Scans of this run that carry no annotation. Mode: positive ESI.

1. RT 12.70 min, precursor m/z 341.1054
<peak_mz>104.9473 118.9259 140.9135 144.9396 155.0477 162.8783 162.9068 169.9079 171.8584 172.9234 184.8986 193.2414 202.9149 204.9069 214.8764 220.9227 229.0014 242.8846 252.2924 279.9158 312.7893 318.8255</peak_mz>
<i>727 754 2778 797 2258 1240 1504 937 2878 2661 1908 627 10000 2416 1696 2698 2607 3245 758 1685 587 878</i>

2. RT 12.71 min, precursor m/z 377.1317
<peak_mz>108.0571 120.9531 136.0503 140.9127 158.8957 166.1009 186.9197 198.9304 201.9986 205.9827 208.8853 209.9412 217.8756 224.8872 227.0900 240.8855 252.9069 264.8735 276.8438 283.1247 284.1303 312.1507</peak_mz>
<i>7261 2120 6382 2272 2651 4775 1875 2634 2622 5459 3022 2418 3965 3721 2233 2861 3711 3086 2427 10000 8447 2356</i>

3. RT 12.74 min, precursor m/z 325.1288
<peak_mz>112.9929 116.9768 120.9503 122.9451 140.9156 143.0264 146.9325 163.9964 166.9795 170.8688 171.8659 172.1081 180.9365 184.8933 202.9094 214.8598 220.9188 223.0021 232.8687 244.8750 262.8910 266.1313</peak_mz>
<i>1066 1100 2179 1804 6211 1265 1497 1786 4019 978 2607 1688 2273 1344 10000 1768 1615 2275 1893 1914 1381 1041</i>

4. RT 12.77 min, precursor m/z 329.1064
<peak_mz>102.9301 108.9624 113.9409 120.9503 128.8756 139.9217 152.9073 160.8593 162.9057 170.9728 182.9046 189.9090 191.0070 197.9244 198.8945 198.9306 200.9965 206.8995 207.0282 207.0975 213.8561 214.8588</peak_mz>
<i>2152 3948 3701 7632 4016 2322 2690 2156 3936 6440 5938 8164 4463 3291 4006 2979 2484 4238 2368 10000 6401 5938</i>

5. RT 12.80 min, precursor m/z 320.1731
<peak_mz>100.0494 100.9984 111.9902 115.9935 118.9266 122.1008 131.0444 136.0691 140.9188 140.9554 142.9233 146.9275 148.8294 156.9781 164.9323 175.0533 185.1647 194.1182 200.9174 202.9129 217.0424 285.7858</peak_mz>
<i>9844 2112 2097 5278 2793 1523 1650 1995 2966 2983 3008 2231 4365 3870 3604 3694 1522 2032 5586 10000 3997 2399</i>

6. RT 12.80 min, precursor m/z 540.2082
<peak_mz>121.0138 140.0666 166.1000 193.1012 200.0741 254.0775 269.1484 282.1136 283.1120 284.1364 285.1313 298.1580 311.1560 312.1679 316.0971 329.8093 331.0892 349.0912 377.1462 418.1550 462.1457 483.1747</peak_mz>
<i>2793 2090 2152 3325 6904 3730 3364 2379 9819 3655 1682 2322 9814 10000 1740 2319 3015 2734 1801 6133 1571 3057</i>

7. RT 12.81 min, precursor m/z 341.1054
<peak_mz>105.0272 112.1115 136.9283 140.9572 142.9141 144.9925 158.9095 160.9549 178.8929 183.9022 200.9238 202.9084 220.9183 222.9057 228.9070 244.8818 264.8913 276.1648 277.8329 280.9030 294.7877 325.6624</peak_mz>
<i>2083 5859 1658 2148 1382 1813 1140 3796 3862 5430 4312 7217 10000 1560 1176 1699 2258 1586 1450 1451 4683 1934</i>

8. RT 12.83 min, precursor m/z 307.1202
<peak_mz>103.0560 105.0722 112.9664 118.0398 122.9466 130.0446 131.0536 133.0671 146.0373 147.0372 147.0703 160.0500 161.0601 162.0624 174.0304 189.0522 202.0286 202.9077 203.0287 204.0288 217.0498 218.0616</peak_mz>
<i>1490 593 779 2603 781 996 658 3645 3010 686 535 1003 6553 1383 1140 1642 2861 997 574 605 10000 1234</i>

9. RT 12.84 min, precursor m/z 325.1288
<peak_mz>102.9384 111.8803 136.0600 136.9292 140.9164 142.9582 144.9334 160.9623 163.9209 168.0058 168.0899 175.8963 176.8862 178.9428 194.1678 197.7888 200.9254 202.9090 203.9097 220.9151 244.8774 322.8498</peak_mz>
<i>1508 420 1162 913 546 699 1804 594 803 415 716 1165 1087 548 571 371 1531 10000 544 1113 572 913</i>

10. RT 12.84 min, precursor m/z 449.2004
<peak_mz>188.0261 206.0818 214.9216 215.0342 227.8771 229.1144 234.9267 255.1266 258.8790 270.8540 272.9138 283.1147 284.1245 301.0731 302.9058 311.1482 316.1045 320.0521 320.8835 344.1112 360.1276 372.8135</peak_mz>
<i>3130 6978 6255 6035 3125 3071 2627 3193 4832 7319 5190 10000 8965 2598 4453 4761 5972 6499 4075 2803 6938 4009</i>

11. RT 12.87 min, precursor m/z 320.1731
<peak_mz>100.0488 104.9408 105.0657 119.0479 123.0244 125.0616 136.0655 140.9632 146.9288 152.9005 156.9520 177.0493 180.0337 186.9139 196.9658 198.9254 201.9364 202.8569 202.9037 205.0493 214.8558 244.8941</peak_mz>
<i>6411 4512 3389 1675 2593 2302 1866 2766 2058 1990 3606 4373 2441 3481 2395 10000 1493 2319 6133 1401 3542 3123</i>

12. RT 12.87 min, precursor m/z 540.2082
<peak_mz>123.0570 149.0661 166.0950 225.0926 254.0815 265.1115 269.1460 283.1205 284.1292 285.1330 300.1157 303.1370 311.1533 312.1578 331.0824 361.1362 364.1262 377.1295 389.0405 418.1650 445.9992 476.7689</peak_mz>
<i>2061 1783 2253 833 2344 709 936 6567 1236 1205 710 752 9766 10000 1204 1840 1534 3118 1131 2139 1884 723</i>

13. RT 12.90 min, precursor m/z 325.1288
<peak_mz>105.0637 112.1181 112.8736 112.9691 113.9516 126.0740 127.0090 127.8743 134.9585 136.0556 136.9039 141.9118 144.9235 151.0579 170.8523 184.8981 186.9187 188.9206 194.9648 202.9075 220.9160 262.8806</peak_mz>
<i>2683 682 1176 1214 1127 626 1295 1884 817 1876 682 659 1250 2910 1070 4390 1327 1221 2172 10000 3521 1973</i>

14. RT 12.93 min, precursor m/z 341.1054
<peak_mz>106.0472 113.0003 121.0644 125.0662 142.9494 145.1042 157.9102 162.9324 174.9521 180.8744 181.9851 182.9079 188.9323 195.0123 195.0361 196.9640 202.9089 204.2260 208.9303 220.9214 222.8638 226.0609</peak_mz>
<i>839 1317 2776 648 1504 1403 2208 1031 1793 1941 1079 1179 575 1301 1088 667 10000 2274 1079 684 732 2153</i>

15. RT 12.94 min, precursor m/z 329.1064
<peak_mz>109.0630 109.9612 110.9766 113.9662 116.9232 120.9496 121.9532 128.9374 130.9935 140.9108 155.8952 156.8890 162.9410 168.9309 171.8992 183.0746 191.0057 197.0972 200.9494 226.8740 232.8752 313.0159</peak_mz>
<i>3381 4399 2119 3740 2737 2893 4019 2610 2856 3320 4558 10000 3110 2194 1646 2681 4707 3083 2759 9707 6519 5918</i>

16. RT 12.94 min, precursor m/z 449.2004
<peak_mz>112.9898 170.1236 173.0403 177.0754 204.1360 205.0454 220.8945 229.0083 233.0417 243.8868 256.8939 263.8509 270.9238 273.0752 283.1243 284.1250 287.1047 287.8825 304.7930 312.1578 331.1194 390.8690</peak_mz>
<i>3931 3425 1614 3086 1555 2052 2698 2754 4468 3250 1616 1832 2233 5728 10000 3652 1755 1947 1755 7534 2010 2025</i>

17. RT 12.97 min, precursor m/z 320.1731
<peak_mz>100.0447 100.9501 123.0115 125.0589 128.9136 128.9386 131.9617 132.9624 133.0805 142.9583 148.9267 152.8984 152.9912 156.9552 166.8964 174.9292 177.0524 200.9214 202.9125 203.0398 217.0453 274.8421</peak_mz>
<i>1361 1519 2184 1083 1914 952 959 1521 751 745 756 1006 1277 2070 1732 2659 1768 2766 10000 807 1281 925</i>

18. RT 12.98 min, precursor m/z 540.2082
<peak_mz>109.0382 123.0544 219.1228 242.0903 255.1314 269.1329 282.1102 283.1185 284.1242 308.2014 311.1529 312.1591 312.9657 325.1574 332.1045 337.9360 361.1351 377.1214 389.7900 419.8364 452.7650 499.5674</peak_mz>
<i>3650 1952 822 1168 1453 729 3977 6011 2072 1199 10000 6123 1672 1230 1154 1388 1041 961 1295 1395 840 771</i>

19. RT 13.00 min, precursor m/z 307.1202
<peak_mz>102.0451 105.0731 118.0420 118.9206 129.0329 131.0497 133.0644 134.0014 145.0632 146.0360 147.0389 156.0203 161.0599 162.0633 174.0332 184.9016 189.0548 202.0295 202.9031 217.0506 218.0572 229.0422</peak_mz>
<i>1095 1449 5479 798 663 682 3108 1625 1724 3623 1960 650 5459 592 1946 751 3611 3975 1377 10000 1621 616</i>

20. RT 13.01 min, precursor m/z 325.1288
<peak_mz>116.9772 119.0886 123.0442 128.9433 132.9002 138.9623 142.9535 147.0237 151.9183 158.8927 165.1069 182.9173 183.0869 184.8996 198.9042 202.9100 202.9929 220.9151 227.0047 262.8849 271.8496 278.3087</peak_mz>
<i>2861 787 2355 1727 2494 1085 2871 2722 396 2098 2012 1418 1530 2871 3540 10000 456 3315 2001 1632 1599 511</i>

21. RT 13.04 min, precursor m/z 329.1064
<peak_mz>109.0005 111.9047 126.9375 128.8725 138.9644 140.9048 143.0175 150.0387 152.9530 156.1617 156.8734 156.9528 166.9365 172.8685 180.9297 184.0457 190.9040 198.9327 214.8630 224.8762 242.8798 260.9270</peak_mz>
<i>1851 1870 6562 5732 1591 4795 2925 4741 5459 1620 2915 6528 4463 10000 5054 4404 2610 6143 8237 4375 6704 1279</i>

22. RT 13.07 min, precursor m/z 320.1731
<peak_mz>100.9623 107.0447 109.1049 113.9641 114.9658 122.9430 128.9599 130.9950 140.9628 141.0563 145.9129 160.9096 166.9270 166.9816 186.9291 196.9651 198.9259 200.9192 204.8947 220.9143 229.9291 235.8596</peak_mz>
<i>3782 3530 1869 6733 2493 3677 7388 5933 2849 2206 3779 3870 6069 2114 5425 10000 3308 3909 2307 7358 2118 1840</i>

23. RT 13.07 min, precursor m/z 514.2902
<peak_mz>136.0847 161.0786 181.1340 191.0726 219.1919 226.8972 241.0161 258.9207 258.9735 259.8438 305.0925 311.3015 312.0476 321.0157 336.8575 344.0072 349.7568 350.1808 352.8205 381.9256 401.1006 479.3819</peak_mz>
<i>2776 2340 1951 1083 7764 1782 1062 10000 2472 4453 2786 1333 1688 4431 9072 1809 1025 2654 5161 1180 8086 3052</i>

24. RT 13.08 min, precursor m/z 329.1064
<peak_mz>113.0944 120.9560 134.1039 136.0202 136.0592 136.9307 140.9152 150.9598 153.9172 156.9558 160.9247 172.8638 180.9317 182.9100 183.9665 192.9801 196.9779 198.8972 198.9265 216.9035 224.8824 242.8860</peak_mz>
<i>4185 1555 1188 2310 4590 6821 5527 10000 2312 2764 1471 1150 8037 1737 1294 3586 1475 3220 3940 1692 4006 3215</i>

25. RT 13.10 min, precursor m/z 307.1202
<peak_mz>103.0545 116.9669 116.9909 118.0398 133.0644 134.0024 146.0370 147.0372 159.0354 161.0596 162.0626 174.0323 189.0524 202.0264 202.9092 203.0255 204.0349 214.0246 215.0352 217.0517 218.0555 229.0449</peak_mz>
<i>794 530 482 2781 4458 691 2368 673 486 4839 754 541 3667 4893 1345 902 795 610 479 10000 1584 745</i>

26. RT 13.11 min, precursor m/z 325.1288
<peak_mz>108.0250 120.9484 123.0088 123.0580 138.9623 139.9077 140.9531 164.9435 166.0487 172.8673 180.9084 181.9566 184.8974 192.8509 195.1002 202.9093 202.9998 203.2055 207.0074 220.9147 240.1893 262.8975</peak_mz>
<i>3000 2094 2477 676 1322 2469 492 1906 616 1558 6074 394 3938 952 705 10000 381 394 2637 4116 371 2438</i>

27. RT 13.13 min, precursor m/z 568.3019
<peak_mz>100.0525 119.0850 163.9645 205.0864 214.2686 228.8319 254.8807 261.0143 339.0488 347.8001 361.8478 385.0486 385.8637 393.8763 402.8560 403.7776 408.8612 420.6939 421.2590 431.1172 434.7709 453.0099</peak_mz>
<i>10000 6206 1473 5654 1738 2028 3240 1653 1349 5459 5918 2365 3333 1954 5049 1555 3552 5054 2881 4697 5464 2983</i>

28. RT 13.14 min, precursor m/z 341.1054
<peak_mz>113.9062 136.0376 139.0243 140.9148 146.9293 148.9288 152.0608 161.2076 161.8900 178.9513 184.8985 190.9682 194.8808 196.9672 202.9111 204.9423 212.2183 220.8805 220.9195 228.8978 255.1555 273.6973</peak_mz>
<i>3594 4089 4612 5859 6411 1689 1549 1200 1572 1963 5532 2856 3171 1565 10000 1729 1351 4514 3005 1760 1158 2255</i>

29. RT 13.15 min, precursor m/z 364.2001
<peak_mz>120.9738 140.9510 145.0069 179.0312 190.7839 200.8745 200.9305 201.9168 202.9091 213.8585 214.9422 215.8647 220.8808 220.9189 225.8792 232.0808 240.8345 241.0220 244.8327 270.1962 281.3350 284.7810</peak_mz>
<i>988 4226 2395 1092 1183 1373 5903 7627 6367 2549 1312 1514 5996 4783 4363 3743 10000 687 5093 650 2274 747</i>

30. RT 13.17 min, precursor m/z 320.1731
<peak_mz>100.0469 102.9753 104.9356 105.9500 108.9634 109.0648 116.0574 118.9110 119.0289 125.0614 134.9199 142.9508 146.9230 149.0528 152.9851 162.9248 184.8972 196.9553 202.9139 203.0303 204.9148 228.9039</peak_mz>
<i>5391 4546 3108 2607 1941 2012 5723 1898 4680 10000 2742 3171 4248 2102 2671 3311 6030 4399 1581 2173 2388 4563</i>

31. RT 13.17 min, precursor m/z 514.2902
<peak_mz>109.0995 137.0980 185.0440 215.0673 230.1009 232.8522 276.8904 279.0415 306.8508 316.9307 322.8366 326.9667 330.3175 339.2930 345.8742 391.8658 397.7708 404.1439 404.2415 409.7886 455.7636 471.1765</peak_mz>
<i>1682 3652 1174 2295 4316 3457 1783 3733 10000 9463 990 1077 1186 1283 978 8491 3081 917 1174 1044 4890 2974</i>

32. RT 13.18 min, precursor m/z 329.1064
<peak_mz>120.9502 130.9611 133.1084 133.9091 138.9201 139.0278 140.9103 151.1685 153.8938 162.9207 191.9310 198.8906 198.9213 199.8930 202.9062 206.0950 211.8810 224.8667 225.1137 226.8674 231.8648 242.8891</peak_mz>
<i>6006 3159 2668 2393 2466 4473 2344 2490 4036 7427 2576 10000 6943 7183 4382 2111 3455 5225 2063 7261 6016 2527</i>

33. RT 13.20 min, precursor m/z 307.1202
<peak_mz>101.0405 102.0474 103.0514 117.0109 118.0432 119.0164 132.0562 133.0662 133.9974 134.0714 136.9267 146.0381 147.0415 161.0582 162.0615 174.0334 189.0527 190.0547 202.0272 202.9108 217.0499 218.0517</peak_mz>
<i>1115 920 623 529 1648 659 1067 3608 1285 628 519 2457 777 5288 1667 1273 1676 773 5103 1476 10000 1769</i>

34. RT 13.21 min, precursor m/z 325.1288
<peak_mz>106.0256 107.0805 109.0960 115.0508 116.9741 122.9371 124.9926 129.0658 146.9669 166.9552 171.8651 178.0665 184.8925 186.9066 201.0581 202.9091 203.1792 220.8767 220.9186 247.0186 249.0578 284.1166</peak_mz>
<i>1124 2117 1273 1293 2316 1659 2268 1321 925 2247 1159 1241 2416 2642 950 10000 1011 1644 2556 955 875 928</i>

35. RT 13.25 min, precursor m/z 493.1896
<peak_mz>100.9667 114.0290 136.0639 164.0839 183.0479 212.0758 241.0700 250.0197 253.0842 269.1334 272.1137 283.1187 284.1227 292.1349 299.1092 312.1535 312.9530 325.1773 365.0878 377.1241 379.1110 393.1211</peak_mz>
<i>1909 1113 1034 1587 1209 1100 1150 1406 2264 1056 1310 10000 1608 953 1255 2703 1812 2546 1383 2196 1223 1478</i>

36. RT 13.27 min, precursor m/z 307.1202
<peak_mz>102.9681 103.0552 115.0534 118.0454 133.0630 146.0372 151.0365 152.9016 156.9506 157.0302 161.0610 162.0655 168.9004 172.9693 174.0348 189.0547 202.0280 202.9071 203.0334 217.0500 218.0562 229.0549</peak_mz>
<i>601 1265 1311 1654 2020 2688 482 489 582 557 4460 858 502 551 2126 3413 5566 1342 797 10000 1627 1256</i>

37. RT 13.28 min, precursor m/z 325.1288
<peak_mz>127.8787 130.9579 136.9148 138.9581 140.9550 150.9657 157.8792 160.8893 161.0119 162.9052 177.9538 180.8718 184.8937 186.9140 188.9270 196.9584 202.9122 220.9197 244.8727 262.8673 264.9653 280.8934</peak_mz>
<i>2700 880 662 1497 2013 1740 1930 1901 912 2360 1169 1083 4490 1095 2971 3228 10000 4922 1327 1803 900 1062</i>

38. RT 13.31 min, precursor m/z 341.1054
<peak_mz>108.0818 108.9659 110.9766 119.0357 119.8642 120.9523 122.9446 124.9490 143.0867 168.9366 180.9854 184.8992 191.8834 202.9103 203.9003 214.0688 218.0222 220.9206 234.1315 244.0447 245.9095 311.6882</peak_mz>
<i>315 377 804 931 591 1033 1176 1388 561 943 632 1471 980 10000 377 323 664 1566 3022 388 411 856</i>

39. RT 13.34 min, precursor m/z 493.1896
<peak_mz>109.0240 115.0371 134.0690 166.0934 204.0631 224.1256 254.0811 255.1229 279.7943 282.1127 283.1169 284.1252 290.9217 298.1245 299.1156 311.1531 312.1620 320.0782 332.1095 365.0838 377.1292 447.1818</peak_mz>
<i>1109 1110 908 616 799 773 1411 673 605 1984 10000 3552 740 955 717 3794 2025 531 855 1482 698 632</i>

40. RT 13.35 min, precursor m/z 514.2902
<peak_mz>100.0442 117.0523 119.0985 133.0746 201.1190 220.9647 276.1469 278.8290 288.8111 298.9408 307.0943 322.1226 330.7990 336.8219 336.8553 349.8593 354.8242 378.8083 399.1183 408.8467 422.2241 422.8205</peak_mz>
<i>2725 3867 954 1049 10000 5322 3215 7847 2290 5083 1310 1442 3252 1611 980 2137 1061 2257 2979 3113 4905 1932</i>

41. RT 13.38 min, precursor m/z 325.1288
<peak_mz>109.9334 122.9458 124.0352 132.9703 138.9723 140.9107 146.9333 159.0596 164.9666 178.9107 178.9488 182.9173 184.9004 194.8765 200.9136 202.9100 204.9159 205.2188 213.0351 220.8828 228.8519 268.9828</peak_mz>
<i>553 1451 357 1030 593 2263 1948 696 791 2496 469 2710 1776 2257 1176 10000 923 544 1092 1360 1273 366</i>

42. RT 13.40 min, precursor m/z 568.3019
<peak_mz>101.0734 113.0523 136.0688 146.0646 192.0748 261.8458 271.1867 301.0731 304.8238 346.9105 348.9516 349.0055 369.7970 372.7816 373.2480 381.3643 391.1411 391.8519 436.1419 439.1941 456.8904 489.1633</peak_mz>
<i>10000 7798 1989 4473 1562 4241 1788 2512 2881 6270 5117 6030 1772 3567 2173 3481 2756 2189 3862 1560 1460 1838</i>

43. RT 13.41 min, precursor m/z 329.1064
<peak_mz>105.0651 112.1116 115.0892 129.0147 138.9559 139.9052 141.0536 146.0968 151.1805 156.8905 159.9159 178.9199 186.9089 198.9433 200.9104 228.9369 230.0696 233.9480 234.8141 242.8993 260.0664 322.8622</peak_mz>
<i>2240 9985 6997 4949 3594 2040 2749 5269 3367 1683 4800 10000 4341 2756 1901 4229 1881 4688 3896 4536 1642 2130</i>

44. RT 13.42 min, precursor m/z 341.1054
<peak_mz>110.9612 115.9559 136.0662 149.9476 153.9277 160.9149 161.0736 165.0553 168.9719 173.0810 184.8866 187.1326 188.9166 196.9551 202.9069 210.9716 220.9209 221.0108 221.0783 256.8503 262.8431 266.0469</peak_mz>
<i>4346 665 1805 1256 1583 583 2012 2426 689 2250 4189 1561 1329 773 8135 995 10000 1556 959 670 2573 1967</i>

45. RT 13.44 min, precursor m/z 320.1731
<peak_mz>100.0475 104.9915 119.0493 123.0851 124.8875 126.0597 128.9512 132.9160 140.9570 148.9446 160.9537 167.0012 168.9158 182.0718 182.9057 184.8963 199.9361 200.9163 202.9084 203.0240 224.8712 301.8116</peak_mz>
<i>10000 5127 1582 1231 520 3782 748 1371 804 3967 3384 1045 1249 2233 4727 2079 1129 1643 8477 1692 611 603</i>

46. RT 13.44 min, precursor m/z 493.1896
<peak_mz>193.1999 253.0767 254.0746 254.1189 255.1234 275.7677 283.1193 284.1245 285.1174 291.8765 299.1061 301.0692 302.0198 312.1439 313.1622 334.8582 340.0633 345.8511 347.9692 356.8003 365.0929 404.1267</peak_mz>
<i>4734 922 455 908 1182 598 10000 2561 914 509 2319 451 486 579 853 505 801 777 2046 802 679 798</i>

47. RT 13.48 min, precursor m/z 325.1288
<peak_mz>109.1031 110.9024 110.9581 123.0789 140.9585 146.9279 146.9740 175.9015 176.0620 178.9484 184.9016 191.8918 195.1118 196.9602 202.9085 204.0685 220.9193 234.8712 246.8846 255.8644 262.8848 308.8124</peak_mz>
<i>1985 3020 4709 5459 2261 2610 3962 1149 2898 4287 4250 5078 2208 3325 10000 1403 5454 2163 4670 1334 1483 1208</i>

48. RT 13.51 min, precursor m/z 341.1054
<peak_mz>101.0171 109.0387 111.8863 112.9166 113.0654 128.9401 136.0583 140.9204 146.9335 157.8726 164.0623 165.0175 194.8763 196.9749 202.9089 206.9285 207.0428 208.9329 211.0051 220.9238 246.8947 248.8666</peak_mz>
<i>1622 1559 2678 3870 4109 4414 2864 2219 3066 7271 4980 1440 2491 10000 5742 2401 6509 2318 1433 3003 2301 4795</i>

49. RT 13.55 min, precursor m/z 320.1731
<peak_mz>100.0488 104.9376 109.9648 113.0958 125.0567 128.9989 133.0205 140.9101 151.9053 159.0819 159.8934 172.9357 174.8818 177.0533 182.9347 184.9051 184.9770 186.9074 188.9922 196.9731 202.9140 220.9183</peak_mz>
<i>10000 1470 1809 4651 4521 1643 1127 1810 1137 1814 1007 1385 1192 1801 1521 4390 3232 2625 1244 2571 4702 3647</i>

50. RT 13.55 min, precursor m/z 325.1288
<peak_mz>119.0892 125.8824 130.9993 148.9397 152.9609 161.0288 163.9156 180.8946 184.8955 188.9142 191.8882 194.9226 199.0793 202.9089 204.9404 208.9298 220.9195 242.8701 248.9144 258.0062 306.9344 310.8907</peak_mz>
<i>379 1998 1782 1531 345 828 3042 1779 958 646 854 363 294 10000 1240 1550 8965 1879 672 487 3591 279</i>

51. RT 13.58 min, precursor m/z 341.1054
<peak_mz>108.9655 121.9941 125.0142 128.9648 136.9299 146.9249 153.9580 157.9529 160.9646 178.8946 192.9423 194.9308 202.9091 220.9202 222.9176 225.1665 234.1181 238.8869 247.8266 251.1569 308.3228 314.9139</peak_mz>
<i>597 3618 638 3325 1342 3110 3110 1710 1329 911 2406 2488 10000 1796 2891 1552 1073 735 1860 1511 873 1870</i>

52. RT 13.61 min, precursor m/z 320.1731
<peak_mz>100.0475 116.0644 120.9149 136.0596 140.9074 149.0246 155.9659 161.9098 162.9084 165.9098 178.0171 182.9286 184.8976 189.9186 200.9129 202.0241 202.9116 204.0341 214.9601 239.0157 259.8717 260.1033</peak_mz>
<i>7866 2578 1268 5791 2371 839 2445 1192 1112 2438 1981 1210 3408 1362 989 895 10000 3989 1265 1071 1874 3164</i>

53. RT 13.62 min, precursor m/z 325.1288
<peak_mz>110.9792 127.8713 132.9591 136.9333 139.9138 143.0306 146.9272 148.9944 151.9153 152.9047 162.9066 170.8638 202.9104 203.9196 208.9208 212.9259 214.8572 219.9402 220.8737 220.9177 230.8889 297.0758</peak_mz>
<i>954 1285 1670 1042 2351 2115 945 2314 896 1879 1655 1454 10000 5156 2333 1453 842 1373 914 3958 1375 1859</i>

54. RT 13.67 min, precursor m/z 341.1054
<peak_mz>107.0866 113.0584 116.9964 132.9954 138.9885 154.9209 155.9133 163.9213 177.0605 177.1200 178.9535 178.9988 184.8917 188.1378 191.1411 198.9115 200.9191 202.9078 220.9276 244.8749 248.9974 251.0003</peak_mz>
<i>2590 2206 2029 1934 4414 2905 3152 4648 8862 3767 1233 1301 2700 2410 1287 1115 2235 10000 3567 3125 2339 1382</i>

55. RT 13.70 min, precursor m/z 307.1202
<peak_mz>116.0555 118.0421 119.0306 124.9960 131.0119 131.0496 133.0634 133.9995 144.9187 146.0365 160.0474 161.0606 162.0673 174.0321 185.0233 189.0565 202.0282 202.9118 203.0282 217.0494 218.0626 222.1332</peak_mz>
<i>902 3000 685 741 827 1396 4404 895 866 2979 750 4324 1475 1461 700 2268 4531 1259 1597 10000 886 813</i>

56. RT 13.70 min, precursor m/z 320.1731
<peak_mz>100.0426 103.9564 112.9672 113.9084 116.8827 121.0553 123.0770 133.0318 136.0651 148.9051 158.0647 162.8884 177.0116 183.9126 184.8939 186.1198 193.0459 202.9073 216.8865 218.9854 224.8880 288.0511</peak_mz>
<i>10000 1597 3281 3489 2144 1744 3123 2087 1587 2145 4590 2854 1786 4658 3433 1471 4307 5845 2505 2959 1642 2542</i>

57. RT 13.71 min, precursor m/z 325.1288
<peak_mz>102.0858 103.0368 105.0656 120.9541 122.9701 126.8859 127.8799 132.9473 135.0082 144.9130 154.9650 159.0447 171.8728 184.9026 189.9339 191.9803 202.9074 203.0383 207.0207 208.9396 215.9547 220.9249</peak_mz>
<i>2217 646 2025 867 2426 1036 2300 3625 809 2240 1229 1776 895 589 951 2291 10000 2042 2037 1752 606 4910</i>

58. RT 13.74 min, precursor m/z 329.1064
<peak_mz>101.9631 108.9576 108.9956 128.8758 129.0216 133.8992 136.0517 140.9153 150.0557 152.9137 153.0173 154.9661 166.9548 171.8671 174.9557 192.9171 200.0807 224.8818 232.8738 242.8911 280.8852 289.8614</peak_mz>
<i>2668 2075 1902 1426 2974 1885 1407 10000 2296 3013 4014 1810 2786 2371 6509 2074 2529 1613 8071 3857 4148 2791</i>

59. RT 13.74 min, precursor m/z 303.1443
<peak_mz>100.9499 104.9414 108.9630 110.0264 110.9937 121.0293 121.0595 122.9428 124.9399 140.9637 146.0452 158.9229 160.9594 168.8936 176.9592 184.9089 189.0578 200.9228 202.0270 208.0583 238.8713 293.8928</peak_mz>
<i>6201 2615 10000 2169 3013 2023 1847 2040 3765 1819 1768 1349 2183 4136 2373 2168 1938 1841 3237 1991 2671 1582</i>

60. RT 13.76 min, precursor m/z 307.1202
<peak_mz>103.0577 105.0685 118.0428 133.0667 134.0020 134.0656 146.0348 156.9529 158.9527 160.9169 161.0605 162.0683 174.0344 184.8985 189.0562 190.0572 202.0284 202.9127 203.0293 217.0506 218.0527 229.0505</peak_mz>
<i>1133 994 2152 2427 1101 1592 3240 1377 812 746 6279 736 2693 947 3174 1420 5430 1763 2164 10000 1416 1786</i>

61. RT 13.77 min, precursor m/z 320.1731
<peak_mz>100.0475 101.9308 118.0390 121.0966 129.9655 134.9563 140.9147 143.9247 144.9232 147.0939 148.8991 159.8975 160.0954 166.9357 173.9684 174.0109 176.9595 180.9129 184.8989 196.9622 202.9090 257.0654</peak_mz>
<i>10000 442 975 293 2097 801 1464 1909 1312 506 1454 743 391 759 1079 346 444 2393 2228 641 3174 397</i>

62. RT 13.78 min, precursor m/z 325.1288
<peak_mz>108.0437 120.9435 121.0920 123.8910 127.8752 129.0323 139.9182 140.9091 148.9636 152.9038 160.9306 163.8852 172.9367 178.8844 186.9106 202.9086 202.9987 208.9317 220.8773 220.9200 221.8721 246.8794</peak_mz>
<i>802 1445 2344 704 945 985 765 646 1528 745 684 2008 656 1385 1658 10000 735 3186 1060 1328 804 1871</i>

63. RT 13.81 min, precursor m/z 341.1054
<peak_mz>108.8617 120.9521 155.9775 182.1343 184.9035 185.0034 193.0789 199.0534 200.9306 202.9149 204.9095 205.7676 212.8637 216.9295 218.8952 220.9184 222.8745 233.1698 240.0110 274.8276 288.8898 289.9266</peak_mz>
<i>496 1488 3213 1978 8555 459 2482 888 1171 10000 3867 1078 497 2883 516 3792 936 672 668 2026 1205 443</i>

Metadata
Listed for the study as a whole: Human, Rat, Mouse, Monkey
MS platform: 6530 QTOF/MS
Time: 4 h
Material: liver microsomes
Study: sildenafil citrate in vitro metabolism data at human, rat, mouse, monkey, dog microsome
